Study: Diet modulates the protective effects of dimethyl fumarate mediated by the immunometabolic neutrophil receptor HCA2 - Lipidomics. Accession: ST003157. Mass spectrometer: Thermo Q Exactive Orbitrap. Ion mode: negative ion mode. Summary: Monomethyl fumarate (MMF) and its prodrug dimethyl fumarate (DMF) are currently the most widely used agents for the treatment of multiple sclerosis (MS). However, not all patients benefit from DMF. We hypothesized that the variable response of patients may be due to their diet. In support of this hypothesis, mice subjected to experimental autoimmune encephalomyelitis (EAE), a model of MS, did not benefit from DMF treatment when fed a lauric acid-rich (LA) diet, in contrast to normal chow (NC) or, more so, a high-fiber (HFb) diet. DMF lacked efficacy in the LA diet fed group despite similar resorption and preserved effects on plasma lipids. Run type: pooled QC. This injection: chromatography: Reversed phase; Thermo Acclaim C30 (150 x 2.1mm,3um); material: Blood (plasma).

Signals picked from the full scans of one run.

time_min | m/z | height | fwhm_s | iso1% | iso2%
15.32 | 1307.8183 | 7.7e4 | 10 | - | -
15.32 | 1200.5753 | 6.2e4 | 17 | - | -
15.32 | 1511.5328 | 5.2e4 | 17 | - | -
15.32 | 886.7003 | 4.9e4 | 13 | - | -
15.40 | 776.5628 | 2.1e5 | 10 | 46 | -
15.40 | 994.7303 | 1.5e5 | 13 | 57 | -
15.40 | 726.6274 | 1.4e5 | 27 | 45 | -
15.40 | 824.6646 | 8.4e4 | 11 | - | -
15.40 | 888.6144 | 6.8e4 | 13 | - | -
15.40 | 1062.7158 | 4.9e4 | 10 | - | -
15.44 | 804.5951 | 8.8e5 | 11 | 51 | -
15.44 | 824.5816 | 7.6e5 | 14 | 54 | 11
15.44 | 964.6339 | 5.8e5 | 11 | 48 | 20
15.44 | 892.5688 | 3.2e5 | 14 | 51 | -
15.44 | 1484.9213 | 2.4e5 | 14 | - | -
15.44 | 960.5572 | 2.3e5 | 14 | 57 | -
15.44 | 1028.5494 | 1.7e5 | 11 | 53 | -
15.44 | 872.5842 | 1.5e5 | 11 | - | -
15.44 | 794.6095 | 1.4e5 | 14 | - | -
15.44 | 1096.5345 | 1.3e5 | 8 | 56 | -
15.44 | 833.6155 | 1.2e5 | 54 | - | -
15.44 | 734.4994 | 9.0e4 | 79 | - | -
15.44 | 902.5244 | 8.3e4 | 11 | - | -
15.44 | 1164.5181 | 6.6e4 | 11 | - | -
15.48 | 873.6894 | 5.2e5 | 11 | 24 | -
15.48 | 664.5909 | 5.1e5 | 11 | 46 | -
15.48 | 1076.8374 | 4.1e5 | 11 | 73 | 27
15.48 | 750.5470 | 3.6e5 | 13 | 51 | -
15.48 | 618.5849 | 3.5e5 | 11 | 46 | -
15.48 | 882.5795 | 3.2e5 | 13 | 57 | 19
15.48 | 950.5667 | 3.2e5 | 11 | 42 | -
15.48 | 842.6755 | 3.0e5 | 11 | 63 | -
15.48 | 968.7147 | 2.9e5 | 13 | 65 | -
15.48 | 765.6063 | 2.1e5 | 11 | - | -
15.48 | 681.5808 | 2.0e5 | 37 | - | -
15.48 | 910.5992 | 1.5e5 | 14 | 53 | 66
15.48 | 1032.6204 | 1.5e5 | 11 | - | -
15.48 | 928.5825 | 1.5e5 | 11 | - | -
15.48 | 944.5590 | 1.5e5 | 11 | - | -
15.48 | 1086.5455 | 1.4e5 | 11 | 57 | -
15.48 | 946.5565 | 1.3e5 | 11 | - | -
15.48 | 654.5616 | 1.3e5 | 11 | - | -
15.48 | 1018.5556 | 1.2e5 | 10 | - | -
15.48 | 620.6005 | 1.2e5 | 15 | - | -
15.48 | 978.6455 | 1.1e5 | 15 | 55 | -
15.48 | 905.6850 | 9.8e4 | 11 | - | -
15.48 | 1154.5331 | 9.8e4 | 13 | - | -
15.48 | 1486.9285 | 8.8e4 | 13 | - | -
15.48 | 1036.7017 | 8.5e4 | 10 | - | -
15.48 | 886.6175 | 4.7e4 | 15 | - | -
15.48 | 943.6513 | 4.6e4 | 21 | - | -
15.52 | 814.6802 | 7.0e5 | 12 | 54 | 16
15.52 | 910.6580 | 5.8e5 | 15 | 66 | -
15.52 | 866.6304 | 3.0e5 | 12 | 59 | -
15.52 | 1003.6085 | 1.8e5 | 14 | 60 | -
15.52 | 890.6304 | 1.4e5 | 18 | 61 | -
15.52 | 850.6530 | 1.3e5 | 10 | 46 | 38
15.52 | 880.6914 | 8.9e4 | 10 | 48 | -
15.52 | 1671.3606 | 8.0e4 | 12 | - | -
15.52 | 934.6173 | 6.4e4 | 12 | - | -
15.52 | 1017.6254 | 5.8e4 | 20 | 65 | -
15.52 | 1046.6339 | 5.5e4 | 10 | - | -
15.52 | 1146.6137 | 4.9e4 | 23 | 73 | -
15.52 | 1055.6233 | 4.9e4 | 10 | - | -
15.52 | 1002.6092 | 3.9e4 | 15 | - | -
15.58 | 1061.6410 | 7.3e5 | 18 | 63 | 35
15.58 | 927.6775 | 7.2e5 | 18 | 56 | 19
15.58 | 994.6566 | 6.3e5 | 18 | 59 | 27
15.58 | 1129.6282 | 5.2e5 | 18 | 55 | 36
15.58 | 1197.6156 | 3.8e5 | 18 | - | -
15.58 | 799.6679 | 3.7e5 | 18 | 48 | 15
15.58 | 912.6724 | 3.7e5 | 23 | - | -
15.58 | 894.6625 | 2.6e5 | 20 | 50 | -
15.58 | 832.6132 | 2.3e5 | 84 | - | -
15.58 | 1161.7384 | 1.5e5 | 15 | 60 | -
15.58 | 1139.5830 | 1.4e5 | 15 | 71 | 43
15.58 | 1401.5785 | 1.4e5 | 20 | 67 | -
15.58 | 1071.5958 | 1.4e5 | 15 | 54 | 39
15.58 | 1207.5712 | 1.1e5 | 14 | 47 | 45
15.58 | 1275.5572 | 8.0e4 | 15 | - | -
15.58 | 980.6621 | 7.1e4 | 18 | - | -
15.58 | 1343.5457 | 6.1e4 | 18 | 63 | 61
15.58 | 1010.6408 | 5.2e4 | 12 | - | -
15.58 | 1187.5851 | 5.1e4 | 26 | - | -
15.58 | 987.6359 | 4.9e4 | 9 | - | -
15.58 | 1297.5427 | 4.6e4 | 12 | - | -
15.58 | 1189.5908 | 4.4e4 | 12 | - | -
15.58 | 962.6497 | 4.2e4 | 18 | - | -
15.58 | 1213.6442 | 3.9e4 | 24 | - | -
15.58 | 898.5830 | 3.8e4 | 25 | - | -
15.58 | 1153.6006 | 3.5e4 | 21 | - | -
15.58 | 409.3123 | 3.4e4 | 32 | - | -
15.61 | 1265.6020 | 2.2e5 | 20 | 68 | 45
15.61 | 1333.5907 | 1.8e5 | 20 | 64 | 52
15.61 | 814.6008 | 1.6e5 | 13 | 66 | -
15.61 | 1199.6271 | 1.4e5 | 18 | - | -
15.61 | 1469.5673 | 9.9e4 | 15 | 56 | -
15.61 | 841.6172 | 7.1e4 | 10 | - | -
15.61 | 1279.6217 | 6.6e4 | 24 | 74 | -
15.61 | 1347.6080 | 6.4e4 | 23 | - | -
15.61 | 1415.5949 | 6.1e4 | 23 | - | -
15.61 | 1411.5356 | 5.2e4 | 9 | - | -
15.61 | 1483.5830 | 5.1e4 | 21 | - | -
15.61 | 1255.5730 | 4.9e4 | 10 | - | -
15.61 | 908.6791 | 4.0e4 | 18 | - | -
15.61 | 1289.5741 | 3.8e4 | 17 | - | -
15.61 | 1404.5929 | 3.7e4 | 9 | - | -
15.61 | 1214.6030 | 3.7e4 | 23 | - | -
15.64 | 673.3788 | 1.1e5 | 10 | - | -
15.64 | 663.3500 | 1.1e5 | 10 | 40 | -
15.64 | 1537.5536 | 6.1e4 | 18 | 74 | -
15.64 | 1323.5603 | 5.5e4 | 13 | - | -
15.64 | 1325.5655 | 3.8e4 | 9 | - | -
15.68 | 1187.7531 | 6.8e4 | 21 | 95 | -
15.68 | 668.6219 | 5.2e4 | 15 | - | -
15.68 | 657.5812 | 5.0e4 | 10 | - | -
15.68 | 578.8716 | 4.3e4 | 21 | - | -
15.68 | 945.6804 | 3.7e4 | 7 | - | -
15.68 | 1077.6665 | 3.4e4 | 21 | - | -
15.70 | 640.5916 | 1.5e5 | 12 | 46 | -
15.70 | 1564.9102 | 1.4e5 | 12 | 75 | 41
15.70 | 1383.8755 | 1.3e5 | 12 | 75 | 30
15.70 | 792.5943 | 1.3e5 | 10 | 45 | -
15.70 | 1632.8963 | 7.7e4 | 8 | 74 | -
15.70 | 594.5853 | 7.5e4 | 10 | - | -
15.70 | 842.6298 | 6.2e4 | 17 | 34 | -
15.70 | 822.6034 | 6.2e4 | 8 | - | -
15.70 | 1451.8640 | 5.4e4 | 10 | 76 | -
15.70 | 957.7425 | 4.1e4 | 26 | - | -
15.70 | 630.5632 | 3.9e4 | 8 | - | -
15.70 | 1348.6099 | 3.6e4 | 17 | - | -
15.73 | 864.6155 | 1.7e5 | 13 | 56 | -
15.73 | 1143.6465 | 9.2e4 | 29 | 60 | -
15.73 | 512.8014 | 4.4e4 | 14 | - | -
15.73 | 498.7857 | 4.2e4 | 52 | - | -
15.73 | 932.6033 | 3.8e4 | 8 | - | -
15.78 | 806.6106 | 8.1e5 | 23 | 49 | -
15.78 | 886.6581 | 7.3e5 | 17 | 53 | 17
15.78 | 700.6049 | 6.9e5 | 14 | - | -
15.78 | 727.6239 | 5.0e5 | 12 | 48 | 10
15.78 | 939.6838 | 2.8e5 | 19 | 60 | 20
15.78 | 637.5917 | 2.4e5 | 10 | - | -
15.78 | 874.5987 | 1.6e5 | 20 | 55 | -
15.78 | 1007.6717 | 1.5e5 | 17 | 65 | -
15.78 | 1075.6585 | 1.3e5 | 29 | 53 | -
15.78 | 811.6724 | 1.2e5 | 15 | - | -
15.78 | 970.7318 | 1.2e5 | 10 | 61 | -
15.78 | 754.6601 | 1.1e5 | 12 | 62 | -
15.78 | 954.6461 | 1.1e5 | 20 | 53 | -
15.78 | 726.5478 | 1.1e5 | 10 | 47 | -
15.78 | 703.6087 | 9.1e4 | 20 | - | -
15.78 | 778.6213 | 8.0e4 | 12 | 52 | -
15.78 | 591.5863 | 7.9e4 | 10 | - | -
15.78 | 942.5862 | 7.4e4 | 17 | - | -
15.78 | 1039.7260 | 7.3e4 | 8 | 52 | -
15.78 | 958.8121 | 6.5e4 | 12 | - | -
15.78 | 1022.6344 | 6.2e4 | 17 | 61 | -
15.78 | 969.6536 | 6.2e4 | 16 | - | -
15.78 | 944.7174 | 6.0e4 | 10 | - | -
15.78 | 1037.6418 | 5.3e4 | 14 | - | -
15.78 | 1212.6370 | 5.1e4 | 27 | - | -
15.78 | 826.5318 | 4.9e4 | 12 | - | -
15.78 | 1004.7297 | 4.6e4 | 10 | - | -
15.78 | 655.5860 | 4.5e4 | 10 | - | -
15.78 | 826.6376 | 4.5e4 | 12 | - | -
15.78 | 1090.6227 | 4.3e4 | 15 | - | -
15.78 | 1105.6268 | 3.6e4 | 10 | - | -
15.82 | 854.6770 | 8.7e5 | 12 | 51 | -
15.82 | 782.6103 | 7.0e5 | 16 | 47 | 13
15.82 | 833.6790 | 6.5e5 | 16 | 47 | 13
15.82 | 678.6078 | 4.9e5 | 12 | 42 | 12
15.82 | 808.6708 | 3.6e5 | 12 | 50 | -
15.82 | 632.6016 | 2.8e5 | 12 | 51 | -
15.82 | 1036.7569 | 2.7e5 | 10 | 57 | -
15.82 | 752.5634 | 2.3e5 | 14 | 37 | -
15.82 | 695.5978 | 1.7e5 | 9 | 38 | -
15.82 | 668.5789 | 1.4e5 | 9 | - | -
15.82 | 850.5983 | 1.2e5 | 14 | 56 | -
15.82 | 901.6660 | 1.1e5 | 17 | 53 | -
15.82 | 990.7502 | 1.1e5 | 10 | - | -
15.82 | 744.5949 | 9.3e4 | 17 | 46 | -
15.82 | 692.6224 | 8.6e4 | 19 | - | -
15.82 | 1104.7427 | 6.7e4 | 11 | - | -
15.82 | 646.6172 | 6.0e4 | 22 | - | -
15.82 | 924.6752 | 6.0e4 | 9 | - | -
15.82 | 918.5878 | 5.8e4 | 14 | 57 | -
15.82 | 774.6604 | 4.7e4 | 12 | - | -
15.82 | 986.5746 | 4.3e4 | 12 | - | -
15.82 | 670.5808 | 4.3e4 | 22 | - | -
15.82 | 1158.6071 | 3.8e4 | 12 | - | -
15.82 | 510.8825 | 3.5e4 | 35 | - | -
15.87 | 812.6661 | 3.2e5 | 14 | 47 | -
15.87 | 856.6252 | 1.9e5 | 11 | 52 | -
15.87 | 892.6474 | 9.2e4 | 14 | 60 | -
15.87 | 885.7146 | 5.3e4 | 14 | - | -
15.87 | 676.7990 | 3.8e4 | 21 | - | -
15.90 | 816.6158 | 4.2e5 | 15 | 51 | -
15.90 | 884.6031 | 8.1e4 | 12 | - | -
15.90 | 918.6640 | 5.8e4 | 19 | 64 | -
15.90 | 875.6582 | 5.1e4 | 12 | - | -
15.90 | 662.6124 | 5.1e4 | 20 | - | -
15.90 | 640.5369 | 4.5e4 | 9 | - | -
15.90 | 952.5915 | 4.4e4 | 9 | - | -
15.93 | 701.6079 | 8.5e5 | 12 | 39 | -
15.93 | 752.6044 | 1.5e5 | 12 | - | -
15.93 | 790.6006 | 1.1e5 | 23 | 47 | -
15.93 | 698.6328 | 8.8e4 | 9 | - | -
15.93 | 802.5157 | 7.5e4 | 9 | - | -
15.93 | 800.5174 | 7.3e4 | 12 | - | -
15.93 | 766.5557 | 4.6e4 | 9 | - | -
15.93 | 768.5555 | 4.5e4 | 17 | - | -
15.97 | 932.7957 | 1.9e5 | 10 | 65 | -
15.97 | 946.6931 | 1.7e5 | 14 | 52 | 29
15.97 | 1013.6773 | 5.5e4 | 15 | 97 | -
15.97 | 817.6792 | 4.9e4 | 15 | - | -
15.97 | 938.6896 | 4.8e4 | 24 | - | -
15.97 | 565.1274 | 3.5e4 | 59 | - | -
16.01 | 877.7040 | 6.5e5 | 13 | 57 | 18
16.01 | 842.6755 | 5.8e5 | 12 | 50 | -
16.01 | 652.5902 | 4.3e5 | 13 | 43 | 10
16.01 | 991.6093 | 3.3e5 | 15 | 54 | 21
16.01 | 958.6850 | 3.1e5 | 12 | 58 | -
16.01 | 796.6690 | 2.8e5 | 12 | - | -
16.01 | 1714.3388 | 2.7e5 | 12 | 108 | 47
16.01 | 780.5943 | 2.6e5 | 13 | 58 | -
16.01 | 830.6743 | 2.4e5 | 12 | - | -
16.01 | 606.5843 | 2.4e5 | 13 | 49 | -
16.01 | 1782.3263 | 2.2e5 | 12 | 122 | 58
16.01 | 995.6675 | 2.1e5 | 16 | 43 | -
16.01 | 862.6684 | 1.7e5 | 15 | 60 | -
16.01 | 794.6080 | 1.6e5 | 12 | 66 | -
16.01 | 845.5935 | 1.5e5 | 11 | 51 | -
16.01 | 1263.5578 | 1.5e5 | 15 | 56 | -
16.01 | 880.6673 | 1.5e5 | 12 | 58 | 55
16.01 | 928.6832 | 1.5e5 | 15 | - | -
16.01 | 1131.6428 | 1.5e5 | 18 | 63 | -
16.01 | 1918.3015 | 1.5e5 | 11 | 117 | 89
16.01 | 1013.5924 | 1.4e5 | 22 | 50 | -
16.01 | 945.6898 | 1.4e5 | 13 | - | -
16.01 | 1221.8217 | 1.3e5 | 9 | - | -
16.01 | 784.6698 | 1.3e5 | 9 | - | -
16.01 | 889.7061 | 1.2e5 | 15 | - | -
16.01 | 1081.5780 | 1.1e5 | 20 | 41 | -
16.01 | 1026.6734 | 1.1e5 | 12 | - | -
16.01 | 930.6550 | 9.9e4 | 15 | 59 | -
16.01 | 2122.2573 | 8.5e4 | 11 | 103 | 66
16.01 | 1149.5660 | 7.7e4 | 25 | 76 | -
16.01 | 907.6873 | 6.9e4 | 12 | - | -
16.01 | 1539.5711 | 6.7e4 | 18 | 55 | -
16.01 | 1141.5968 | 6.5e4 | 15 | 67 | -
16.01 | 1093.6650 | 6.4e4 | 15 | 96 | -
16.01 | 848.5802 | 6.0e4 | 12 | - | -
16.01 | 1161.6545 | 5.9e4 | 16 | - | -
16.01 | 1661.5286 | 5.8e4 | 16 | - | -
16.01 | 1111.6083 | 5.6e4 | 16 | - | -
16.01 | 1345.5620 | 5.6e4 | 15 | - | -
16.01 | 946.6073 | 5.2e4 | 19 | - | -
16.01 | 1277.5754 | 5.2e4 | 18 | 102 | -
16.01 | 1073.6129 | 5.1e4 | 16 | - | -
16.01 | 1406.5673 | 5.0e4 | 20 | 67 | -
16.01 | 990.6128 | 4.8e4 | 12 | - | -
16.01 | 975.6373 | 4.7e4 | 12 | - | -
16.01 | 1081.6672 | 4.5e4 | 12 | - | -
16.01 | 693.6258 | 4.3e4 | 17 | - | -
16.01 | 1413.5500 | 4.2e4 | 14 | - | -
16.01 | 1932.3163 | 3.9e4 | 9 | - | -
16.01 | 989.6122 | 3.8e4 | 11 | - | -
16.01 | 336.8596 | 3.5e4 | 67 | - | -
16.01 | 997.6263 | 3.4e4 | 16 | - | -
16.01 | 730.6499 | 3.4e4 | 16 | - | -
16.06 | 1185.6158 | 7.8e5 | 16 | 50 | 18
16.06 | 1253.6019 | 4.9e5 | 16 | 60 | 22
16.06 | 1321.5898 | 3.5e5 | 18 | 61 | 25
16.06 | 1646.3543 | 2.9e5 | 13 | 93 | 57
16.06 | 868.6906 | 2.6e5 | 11 | 54 | -
16.06 | 1389.5773 | 2.5e5 | 20 | 59 | 24
16.06 | 1127.5841 | 2.5e5 | 15 | 54 | 16
16.06 | 1059.5962 | 2.3e5 | 15 | 62 | 23
16.06 | 1063.6554 | 2.0e5 | 16 | 61 | -
16.06 | 1850.3134 | 1.9e5 | 13 | 100 | 59
16.06 | 896.6775 | 1.8e5 | 18 | 58 | -
16.06 | 1195.5704 | 1.8e5 | 15 | 70 | 18
16.06 | 971.6247 | 1.8e5 | 16 | 51 | 37
16.06 | 903.6382 | 1.8e5 | 16 | 59 | 46
16.06 | 1199.6318 | 1.7e5 | 16 | 55 | -
16.06 | 1005.6242 | 1.6e5 | 12 | 47 | -
16.06 | 1039.6132 | 1.5e5 | 20 | 57 | 48
16.06 | 1107.6007 | 1.4e5 | 16 | 61 | 41
16.06 | 1267.6185 | 1.4e5 | 16 | 64 | -
16.06 | 1986.2882 | 1.3e5 | 11 | 98 | 83
16.06 | 836.6536 | 1.3e5 | 16 | 71 | 51
16.06 | 1066.6280 | 1.2e5 | 15 | 49 | -
16.06 | 1525.5542 | 1.2e5 | 20 | 67 | -
16.06 | 1175.5871 | 1.2e5 | 16 | 52 | 50
16.06 | 728.5614 | 1.1e5 | 10 | - | -
16.06 | 1335.6075 | 1.1e5 | 18 | 58 | -
16.06 | 998.6435 | 1.1e5 | 16 | 45 | -
16.06 | 1470.3666 | 1.1e5 | 8 | 126 | -
16.06 | 1403.5946 | 1.0e5 | 20 | 63 | -
16.06 | 1134.6168 | 1.0e5 | 16 | 61 | -
16.06 | 1331.5455 | 9.9e4 | 16 | 69 | -
16.06 | 669.5808 | 9.3e4 | 24 | - | -
16.06 | 1202.6030 | 9.1e4 | 16 | 55 | -
16.06 | 2054.2739 | 9.0e4 | 11 | 106 | 71
16.06 | 936.6753 | 8.1e4 | 11 | - | -
16.06 | 1025.6790 | 7.6e4 | 15 | - | -
16.06 | 1399.5333 | 7.5e4 | 16 | 52 | -
16.06 | 796.6256 | 7.3e4 | 8 | - | -
16.06 | 642.5615 | 7.3e4 | 15 | - | -
16.06 | 1469.3722 | 6.7e4 | 8 | - | -
16.06 | 1270.5898 | 6.1e4 | 18 | 96 | -
16.06 | 1379.5495 | 6.0e4 | 16 | 65 | -
16.06 | 1179.5997 | 5.7e4 | 14 | - | -
16.06 | 2258.2382 | 5.5e4 | 9 | - | -
16.06 | 957.6904 | 5.4e4 | 12 | - | -
16.06 | 1217.5506 | 5.0e4 | 28 | 68 | -
16.06 | 2190.2433 | 5.0e4 | 14 | 113 | -
16.06 | 1315.5683 | 4.9e4 | 11 | - | -
16.06 | 962.7270 | 4.8e4 | 10 | - | -
16.06 | 2000.2990 | 4.7e4 | 8 | - | -
16.06 | 1467.5198 | 4.6e4 | 16 | 80 | -
16.06 | 1297.6271 | 4.5e4 | 14 | 87 | -
16.06 | 1285.5405 | 4.4e4 | 19 | - | -
16.06 | 853.6433 | 4.4e4 | 15 | - | -
16.06 | 1247.5828 | 4.4e4 | 16 | - | -
16.06 | 1043.6235 | 4.3e4 | 16 | - | -
16.06 | 2069.2903 | 4.2e4 | 11 | - | -
16.06 | 708.6169 | 4.0e4 | 15 | - | -
16.06 | 1481.5360 | 4.0e4 | 13 | - | -
16.06 | 495.4795 | 3.7e4 | 73 | - | -
16.10 | 866.6309 | 2.3e5 | 14 | 47 | -
16.10 | 744.5578 | 1.0e5 | 16 | - | -
16.10 | 1243.5747 | 1.0e5 | 23 | 49 | 61
16.10 | 1593.5412 | 7.7e4 | 18 | 72 | -
16.10 | 1311.5612 | 7.5e4 | 18 | 54 | 45
16.10 | 1471.5828 | 7.1e4 | 18 | - | -
16.10 | 898.5974 | 6.5e4 | 8 | - | -
16.10 | 694.6365 | 6.3e4 | 19 | - | -
16.10 | 1338.5799 | 5.1e4 | 25 | 90 | -
16.10 | 636.5963 | 5.1e4 | 13 | - | -
16.10 | 1229.6418 | 4.9e4 | 14 | - | -
16.10 | 687.4301 | 4.7e4 | 49 | - | -
16.10 | 659.3983 | 3.4e4 | 51 | - | -
16.12 | 682.6376 | 3.4e5 | 8 | 50 | -
16.12 | 728.6445 | 2.6e5 | 18 | 51 | -
16.12 | 1457.5652 | 1.8e5 | 18 | 61 | 25
16.12 | 718.6141 | 8.8e4 | 8 | 46 | 35
16.12 | 541.4644 | 6.2e4 | 22 | - | -
16.12 | 1447.5359 | 3.8e4 | 16 | 126 | -
16.12 | 1474.5534 | 3.7e4 | 16 | - | -
16.12 | 1515.5232 | 3.7e4 | 22 | - | -
16.15 | 668.6225 | 1.4e5 | 14 | 34 | -
16.15 | 858.6389 | 8.1e4 | 8 | - | -
16.15 | 714.6272 | 6.0e4 | 11 | 47 | -
16.15 | 1180.7995 | 4.3e4 | 7 | - | -
16.17 | 920.6774 | 1.3e5 | 25 | 57 | -
16.20 | 676.3987 | 9.2e4 | 17 | 48 | 32
16.20 | 757.6265 | 3.6e4 | 10 | - | -
16.20 | 512.8016 | 3.4e4 | 25 | - | -
16.23 | 876.6145 | 2.7e5 | 12 | 53 | 14
16.23 | 944.6029 | 1.4e5 | 12 | 80 | -
16.23 | 1012.5900 | 1.1e5 | 14 | - | -
16.23 | 730.5788 | 7.3e4 | 16 | - | -
16.23 | 1216.5504 | 4.6e4 | 10 | - | -
16.23 | 941.5926 | 4.4e4 | 9 | - | -
16.23 | 1148.5665 | 4.4e4 | 12 | - | -
16.23 | 954.5541 | 4.4e4 | 12 | - | -
16.23 | 966.5815 | 4.3e4 | 19 | - | -
16.27 | 832.6507 | 9.0e5 | 11 | 55 | 47
16.27 | 859.6630 | 8.3e5 | 11 | 49 | 17
16.27 | 978.6518 | 3.2e5 | 11 | 57 | 21
16.27 | 886.7023 | 2.8e5 | 11 | 52 | 24
16.27 | 856.6923 | 2.0e5 | 11 | - | -
16.27 | 896.5970 | 1.6e5 | 11 | 50 | -
16.27 | 964.5838 | 1.4e5 | 11 | - | -
16.27 | 900.6108 | 1.1e5 | 15 | 54 | -
16.27 | 1090.8529 | 1.0e5 | 11 | 72 | -
16.27 | 894.6634 | 9.1e4 | 26 | 61 | -
16.27 | 1080.5763 | 8.4e4 | 10 | - | -
16.27 | 770.6095 | 7.7e4 | 12 | 55 | -
16.27 | 1168.5454 | 6.5e4 | 11 | - | -
16.27 | 1114.6283 | 6.0e4 | 11 | 56 | -
16.27 | 1101.5595 | 5.4e4 | 11 | 62 | -
16.27 | 1036.5879 | 4.7e4 | 15 | 60 | -
16.27 | 1033.5736 | 3.4e4 | 9 | - | -
16.29 | 756.5950 | 7.4e5 | 12 | 47 | -
16.29 | 782.6109 | 5.4e5 | 14 | 52 | -
16.29 | 942.6904 | 3.4e5 | 12 | 58 | 20
16.29 | 678.6072 | 2.9e5 | 9 | 47 | -
16.29 | 864.6750 | 2.1e5 | 12 | 53 | 33
16.29 | 632.6009 | 1.9e5 | 9 | 43 | -
16.29 | 924.6754 | 1.2e5 | 14 | - | -
16.29 | 693.5491 | 1.1e5 | 10 | 46 | -
16.29 | 850.5983 | 1.1e5 | 15 | 59 | -
16.29 | 1046.6404 | 1.0e5 | 11 | 51 | -
16.29 | 1010.6775 | 8.8e4 | 12 | 67 | -
16.29 | 695.5976 | 8.7e4 | 9 | - | -
16.29 | 1056.7455 | 8.5e4 | 12 | 52 | -
16.29 | 892.5696 | 8.0e4 | 12 | 42 | -
16.29 | 668.5787 | 7.1e4 | 9 | - | -
